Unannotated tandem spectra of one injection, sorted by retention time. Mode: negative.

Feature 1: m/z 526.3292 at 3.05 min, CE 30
MZ  Abundance
218.103  10
236.118  3
255.232  62
256.233  2
329.246  9
474.305  3
474.343  100
474.386  2
475.350  2
476.344  9
490.230  5

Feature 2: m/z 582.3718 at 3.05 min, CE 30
MZ  Abundance
224.070  2
283.263  31
494.310  4
508.341  100
532.344  5

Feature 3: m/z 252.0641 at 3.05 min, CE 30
MZ  Abundance
197.953  100

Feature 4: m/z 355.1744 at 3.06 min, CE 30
MZ  Abundance
59.014  11
70.953  23
81.034  19
85.023  19
87.975  29
107.051  22
109.062  7
111.052  15
123.080  19
129.060  48
141.061  17
142.975  100

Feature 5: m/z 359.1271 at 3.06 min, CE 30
MZ  Abundance
41.998  11
82.065  6
108.046  21
110.021  11
113.025  4
129.056  12
130.087  56
138.057  16
139.041  12
139.093  30
140.071  16
142.974  16
153.097  25
153.110  8
155.027  13
156.066  100
182.045  28
185.090  9
207.114  5
233.131  36
283.131  29
295.131  6
313.135  99

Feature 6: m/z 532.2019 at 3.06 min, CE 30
MZ  Abundance
140.919  2
197.955  2
199.955  3
224.068  2
255.233  63
255.984  2
257.241  3
480.308  83
482.310  9
494.231  58
496.229  100

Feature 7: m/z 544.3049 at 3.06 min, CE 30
MZ  Abundance
275.202  22
492.342  2
494.315  7
494.361  100

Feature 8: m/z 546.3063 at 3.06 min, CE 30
MZ  Abundance
154.898  2
213.937  5
218.103  3
269.960  3
275.201  22
277.218  2
485.125  5
494.303  5
494.362  100
496.362  12
510.208  76

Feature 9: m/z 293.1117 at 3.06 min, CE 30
MZ  Abundance
88.041  100
113.076  13
145.063  37
186.053  42
192.122  42
204.067  26
236.101  19

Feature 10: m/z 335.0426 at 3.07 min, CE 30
MZ  Abundance
70.997  31
75.008  68
86.990  10
95.023  14
98.993  4
101.002  4
101.019  7
102.984  14
114.983  55
117.001  4
127.002  4
142.978  100
144.994  13
160.990  41
172.988  42
175.000  14

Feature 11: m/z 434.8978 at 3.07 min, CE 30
MZ  Abundance
111.049  2
130.091  5
140.010  14
144.970  6
196.041  10
318.894  12
399.264  100

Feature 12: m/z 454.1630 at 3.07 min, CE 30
MZ  Abundance
170.028  11
204.066  18
274.124  14
410.136  100

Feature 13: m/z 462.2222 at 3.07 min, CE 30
MZ  Abundance
78.961  2
129.065  4
130.088  2
140.013  6
147.046  2
164.073  4
166.086  2
183.079  2
184.101  5
196.037  20
201.131  1
202.103  1
215.113  1
233.132  8
243.137  1
265.254  9
271.164  1
277.120  49
296.169  2
297.148  2
304.165  4
305.184  3
393.236  2
401.246  5
418.230  2
419.242  3
444.205  1
462.227  100

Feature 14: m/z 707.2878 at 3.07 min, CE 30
MZ  Abundance
142.977  1
357.057  2
707.293  100

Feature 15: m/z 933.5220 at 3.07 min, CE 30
MZ  Abundance
436.281  11
436.304  2
437.288  17
438.271  3
438.291  12
836.486  4
895.512  12
895.546  43
897.557  40
933.532  100

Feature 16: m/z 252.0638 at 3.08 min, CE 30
MZ  Abundance
42.004  100
179.948  69
197.954  24

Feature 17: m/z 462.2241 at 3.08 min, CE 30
MZ  Abundance
129.068  3
130.051  1
130.087  1
140.013  1
147.047  1
164.073  6
166.085  1
183.076  2
184.097  3
196.036  4
200.071  1
202.106  1
215.118  1
233.130  13
265.256  3
271.164  2
277.118  41
286.157  1
296.166  1
297.146  1
299.158  1
304.165  2
305.186  3
393.241  1
401.244  2
418.228  1
438.290  1
462.224  100

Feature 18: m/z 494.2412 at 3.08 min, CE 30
MZ  Abundance
196.034  4
269.246  3
297.280  4
375.232  2
405.282  4
423.285  3
428.264  3
436.281  100
494.237  7

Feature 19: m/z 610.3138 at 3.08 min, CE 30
MZ  Abundance
218.103  8
236.111  2
253.088  2
297.217  9
297.233  4
311.235  4
317.221  3
323.208  2
341.213  100
436.279  4
494.340  3
515.261  17
536.377  4
536.450  3
560.321  83
574.323  10

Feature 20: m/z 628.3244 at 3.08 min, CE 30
MZ  Abundance
72.994  3
132.886  3
161.133  7
175.109  2
195.104  2
218.103  14
236.115  8
243.178  3
297.222  59
311.236  3
323.204  2
341.212  100
343.229  4
515.255  2
533.270  4
560.330  12
562.330  2
578.332  3

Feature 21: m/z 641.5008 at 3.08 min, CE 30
MZ  Abundance
124.017  1
641.506  100

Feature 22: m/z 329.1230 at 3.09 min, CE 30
MZ  Abundance
55.020  4
59.013  6
75.011  14
88.043  10
97.065  11
99.008  3
109.065  15
113.995  100
122.042  3
151.108  3
155.108  25
156.009  65
163.118  10
167.108  28
169.121  10
174.018  76
179.118  18
185.121  25
197.120  58
205.121  23
207.105  8
213.111  21
225.111  32
231.099  16
249.110  30
269.100  97

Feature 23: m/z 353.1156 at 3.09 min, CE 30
MZ  Abundance
41.999  13
113.018  22
114.983  88
119.053  56
130.089  12
141.067  49
142.982  12
163.043  13
172.993  41
175.007  55
180.067  83
219.119  46
261.131  100

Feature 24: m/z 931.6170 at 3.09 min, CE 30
MZ  Abundance
436.280  100
508.339  7
895.557  5
931.612  22

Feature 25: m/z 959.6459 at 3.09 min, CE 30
MZ  Abundance
436.282  100
464.310  2
959.643  31

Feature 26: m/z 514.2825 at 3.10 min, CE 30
MZ  Abundance
464.317  2
478.277  2
514.284  100

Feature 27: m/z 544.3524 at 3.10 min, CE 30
MZ  Abundance
492.347  3
494.362  100

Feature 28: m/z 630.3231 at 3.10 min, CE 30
MZ  Abundance
57.038  3
72.995  5
134.883  6
135.080  6
147.082  2
161.137  2
173.046  3
177.131  3
201.130  5
203.141  5
218.106  14
236.112  30
283.267  35
297.221  38
298.238  3
299.235  8
331.260  9
341.210  75
342.209  3
343.226  29
508.339  100
515.275  11
556.335  7
560.315  39
560.334  7
562.327  39
578.326  9
580.329  5

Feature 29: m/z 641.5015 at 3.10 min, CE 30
MZ  Abundance
124.017  1
641.505  100

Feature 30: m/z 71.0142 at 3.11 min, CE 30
MZ  Abundance
41.005  100
42.001  15
44.998  23
53.005  34
71.018  58

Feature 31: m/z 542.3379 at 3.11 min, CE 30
MZ  Abundance
249.187  2
283.263  7
345.239  5
395.255  2
466.333  3
467.333  4
468.337  22
480.327  5
492.348  100

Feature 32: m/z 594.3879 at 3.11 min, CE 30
MZ  Abundance
71.014  3
283.263  16
494.363  40
508.341  82
520.379  100

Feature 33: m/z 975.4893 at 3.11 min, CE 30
MZ  Abundance
466.324  1
480.311  11
881.465  2
921.501  3
921.538  1
939.502  1
939.536  1
972.377  1
975.500  100

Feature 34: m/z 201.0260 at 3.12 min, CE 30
MZ  Abundance
59.014  100

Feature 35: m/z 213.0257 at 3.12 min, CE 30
MZ  Abundance
59.014  69
71.015  100

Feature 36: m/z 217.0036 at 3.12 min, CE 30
MZ  Abundance
59.014  100
112.991  2
156.983  14

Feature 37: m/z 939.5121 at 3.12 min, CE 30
MZ  Abundance
494.357  6
615.313  3
641.305  4
707.362  4
863.466  7
881.470  61
885.490  4
903.493  6
903.525  3
921.503  100
939.519  40

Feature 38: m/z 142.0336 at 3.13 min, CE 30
MZ  Abundance
60.018  100

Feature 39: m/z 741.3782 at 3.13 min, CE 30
MZ  Abundance
138.056  5
142.033  7
168.066  44
200.058  3
202.052  44
246.045  38
255.233  3
480.308  100
494.363  12
741.373  19

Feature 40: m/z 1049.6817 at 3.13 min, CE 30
MZ  Abundance
466.330  5
480.308  29
494.359  7
540.368  18
554.348  100
568.398  22
881.479  3
921.486  2
921.513  3
975.652  5
975.704  3
1049.688  6

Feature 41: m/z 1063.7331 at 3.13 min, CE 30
MZ  Abundance
480.311  32
494.359  25
554.347  100
568.400  67
989.695  9
1063.732  13

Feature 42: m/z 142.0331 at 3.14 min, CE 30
MZ  Abundance
59.015  100
60.018  27
73.013  15
108.046  18

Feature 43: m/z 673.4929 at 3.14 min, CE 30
MZ  Abundance
140.012  2
255.234  2
480.312  7
673.497  100

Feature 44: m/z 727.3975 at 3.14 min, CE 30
MZ  Abundance
138.056  9
142.036  5
168.067  84
200.058  4
202.054  65
217.005  11
218.003  3
246.044  60
466.330  100
480.311  29
673.496  11
727.400  23

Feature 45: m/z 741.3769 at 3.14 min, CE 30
MZ  Abundance
138.056  8
142.036  3
168.066  47
202.054  40
246.045  44
480.311  100
741.384  28

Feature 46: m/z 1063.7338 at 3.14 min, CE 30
MZ  Abundance
480.309  24
494.362  21
554.346  100
568.398  77
989.701  9
989.756  2
1063.729  11

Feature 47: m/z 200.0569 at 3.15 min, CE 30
MZ  Abundance
41.998  15
61.987  54
69.034  38
78.039  20
94.030  44
96.042  100
96.053  44

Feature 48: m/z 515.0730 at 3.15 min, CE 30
MZ  Abundance
138.053  22
142.036  9
150.055  2
164.010  3
164.016  10
168.063  48
200.058  5
202.055  28
222.034  6
222.046  5
224.039  17
256.020  6
268.023  100
268.047  4
302.011  77
303.074  5
411.063  5
469.064  4
469.090  52
477.271  8

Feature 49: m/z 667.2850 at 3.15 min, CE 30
MZ  Abundance
587.284  100
631.311  14
667.295  4

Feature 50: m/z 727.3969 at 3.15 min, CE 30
MZ  Abundance
138.056  7
142.031  5
168.067  69
202.054  61
246.044  63
283.262  4
466.329  100
480.309  20
727.404  30

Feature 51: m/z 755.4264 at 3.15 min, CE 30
MZ  Abundance
138.055  4
142.033  5
168.066  39
202.053  49
246.043  47
493.357  3
494.360  100
542.382  3
755.425  36

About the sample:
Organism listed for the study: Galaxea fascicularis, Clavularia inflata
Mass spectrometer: ABI Sciex 6600 TripleTOF
Preparation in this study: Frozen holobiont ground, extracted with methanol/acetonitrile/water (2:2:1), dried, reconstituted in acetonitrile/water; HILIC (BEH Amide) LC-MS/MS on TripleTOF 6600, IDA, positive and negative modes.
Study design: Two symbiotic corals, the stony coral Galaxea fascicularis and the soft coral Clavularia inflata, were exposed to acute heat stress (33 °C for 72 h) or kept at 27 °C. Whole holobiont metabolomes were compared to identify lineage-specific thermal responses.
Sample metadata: treatment: heat stress (33 °C); method: HILIC, negative mode; material: whole coral holobiont; time: 72 h
Project: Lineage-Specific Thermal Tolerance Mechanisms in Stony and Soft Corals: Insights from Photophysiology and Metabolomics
